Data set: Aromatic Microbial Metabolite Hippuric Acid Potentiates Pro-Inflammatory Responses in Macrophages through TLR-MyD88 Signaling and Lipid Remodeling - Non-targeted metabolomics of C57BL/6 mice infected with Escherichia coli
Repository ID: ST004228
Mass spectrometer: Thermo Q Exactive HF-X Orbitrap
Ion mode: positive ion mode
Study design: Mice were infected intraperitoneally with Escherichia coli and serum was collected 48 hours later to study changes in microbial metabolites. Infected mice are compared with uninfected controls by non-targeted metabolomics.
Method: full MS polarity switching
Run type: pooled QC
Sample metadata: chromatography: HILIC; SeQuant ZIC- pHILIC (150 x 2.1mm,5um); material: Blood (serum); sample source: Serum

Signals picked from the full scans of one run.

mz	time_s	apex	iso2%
88.076	663	4.4e6	-
193.992	663	2.7e5	-
118.087	665	5.8e6	-
59.061	665	5.6e6	-
114.092	665	4.5e6	-
61.040	665	2.1e6	-
370.099	665	5.5e5	-
741.014	665	3.0e5	-
177.040	665	2.9e5	-
280.994	666	3.2e6	-
239.968	666	9.6e5	-
374.905	666	6.8e5	-
625.164	666	2.9e5	-
257.978	667	6.0e5	-
314.945	667	4.5e5	-
192.051	667	4.5e5	-
176.990	667	3.1e5	-
741.075	667	3.0e5	-
176.966	668	5.5e5	-
249.072	668	5.1e5	-
714.560	668	3.3e5	-
536.886	668	2.9e5	-
158.961	669	2.4e6	-
315.943	669	6.0e5	-
114.092	670	4.3e6	-
135.102	670	3.9e6	-
199.988	670	1.2e6	-
704.865	670	1.1e6	-
98.985	670	1.1e6	-
196.003	670	7.2e5	-
212.103	670	5.1e5	-
282.992	670	4.8e5	-
157.989	670	4.3e5	-
150.980	670	2.7e5	-
528.900	671	3.9e6	-
198.954	671	2.7e6	-
168.990	671	1.2e6	-
550.870	671	8.9e5	-
186.017	671	4.2e5	-
88.233	671	3.2e5	-
714.812	672	2.7e5	-
206.153	674	1.0e6	-
176.968	674	9.3e5	-
337.935	674	4.7e5	-
193.994	674	4.3e5	-
659.750	674	3.7e5	-
133.028	674	2.7e5	-
217.998	675	6.2e6	-
170.093	675	3.4e6	-
188.116	675	9.5e5	-
369.962	675	8.7e5	-
195.002	675	6.0e5	-
387.949	675	3.8e5	-
331.008	676	1.8e6	42
307.008	676	8.5e5	-
424.919	676	6.4e5	-
124.097	676	5.1e5	-
332.006	676	3.1e5	-
363.949	676	2.8e5	-
59.061	677	5.7e6	-
289.981	677	3.1e6	35
129.019	677	2.7e6	-
139.003	677	2.0e6	-
178.976	677	1.5e6	-
147.029	677	1.3e6	-
193.035	677	1.1e6	-
290.979	677	6.7e5	-
297.057	677	5.8e5	-
157.014	677	5.0e5	-
265.981	677	3.6e5	-
449.882	677	3.4e5	-
176.952	677	3.0e5	-
52.515	677	2.9e5	-
465.945	677	2.7e5	-
118.087	678	5.6e6	-
239.140	678	3.8e6	-
151.097	678	1.8e6	-
195.123	678	1.6e6	-
60.081	678	1.5e6	-
111.008	678	9.2e5	-
104.098	678	8.9e5	-
584.820	678	6.4e5	-
256.031	678	6.0e5	-
408.856	678	5.2e5	-
175.024	678	5.2e5	-
338.342	678	4.0e5	-
309.003	678	3.3e5	-
105.104	679	1.4e6	-
104.104	679	9.9e5	-
176.975	679	7.8e5	-
256.166	679	3.6e5	-
114.092	680	4.8e6	-
88.076	680	4.7e6	-
215.017	680	1.4e6	-
229.144	680	2.6e5	-
104.105	681	3.2e6	-
104.116	681	1.5e6	-
113.161	681	1.5e6	-
104.098	681	9.6e5	-
105.113	681	8.1e5	-
212.090	681	7.1e5	-
193.993	681	4.2e5	-
64.103	681	4.1e5	-
205.155	681	4.1e5	-
225.132	681	3.5e5	-
131.118	683	2.1e6	-
66.116	683	3.3e5	-
415.932	684	4.9e5	-
68.130	684	3.1e5	-
58.066	685	2.5e6	-
112.158	685	1.7e6	-
69.138	685	1.1e6	-
176.976	685	1.0e6	-
212.102	685	7.4e5	-
194.003	685	4.7e5	-
59.073	685	4.6e5	-
107.086	685	2.7e5	-
114.161	686	8.1e5	-
103.799	686	3.3e5	-
104.417	686	3.2e5	-
88.076	687	4.7e6	-
60.081	687	2.6e6	-
228.196	687	3.4e5	-
122.081	689	6.4e6	-
104.110	689	3.1e6	-
113.166	689	1.3e6	-
104.113	689	8.7e5	-
122.072	691	6.2e5	-
59.061	693	5.7e6	-
194.085	694	6.6e6	-
118.087	694	6.0e6	-
265.112	694	1.3e6	-
186.161	694	4.2e5	-
92.071	694	2.6e5	-
217.108	695	2.7e6	-
124.087	695	1.1e6	-
132.102	695	4.6e5	-
194.003	698	2.7e5	-
61.040	699	2.0e6	-
221.150	699	2.7e5	-
172.134	701	2.6e6	-
198.954	703	2.6e6	-
308.092	703	8.5e5	-
212.090	703	6.9e5	-
59.061	704	5.6e6	-
126.103	704	2.4e6	-
74.097	704	1.7e6	-
124.087	704	1.2e6	-
175.145	705	4.7e6	-
109.076	705	6.8e5	-
118.087	707	6.4e6	-
224.129	707	2.5e6	-
218.111	707	3.2e5	-
198.954	708	2.7e6	-
151.097	708	1.7e6	-
309.166	708	4.6e5	-
61.040	712	1.7e6	-
59.061	714	5.3e6	-
62.060	714	2.3e6	-
151.626	714	1.1e6	-
116.071	714	9.5e5	-
156.077	715	6.5e6	-
147.113	715	2.4e6	-
124.087	715	1.3e6	-
114.092	716	4.5e6	-
194.003	716	2.7e5	-
172.134	717	2.4e6	-
194.085	720	6.0e6	-
171.096	720	8.7e5	-
190.050	720	5.1e5	-
204.148	721	2.6e5	-
217.998	722	3.4e6	-
151.097	724	1.7e6	-
179.129	725	1.5e6	-
357.250	725	1.4e6	-
124.087	725	1.2e6	-
173.137	725	3.1e5	-
189.160	728	1.4e6	-
162.164	728	1.1e6	-
176.967	730	5.2e5	-
118.087	731	6.5e6	-
124.087	731	1.2e6	-
212.090	731	5.0e5	-
176.104	731	2.6e5	-
172.134	732	2.5e6	-
165.089	732	2.1e6	-
61.040	732	1.7e6	-
195.123	734	1.5e6	-
59.061	735	5.7e6	-
164.129	735	3.3e5	-
172.134	738	2.3e6	-
212.103	738	6.1e5	-
84.081	738	5.9e5	-
59.061	739	6.5e6	-
190.164	739	3.4e6	-
130.087	740	1.5e6	-
195.123	740	1.3e6	-
552.846	742	9.8e5	-
193.993	743	2.7e5	-
165.089	747	3.9e6	-
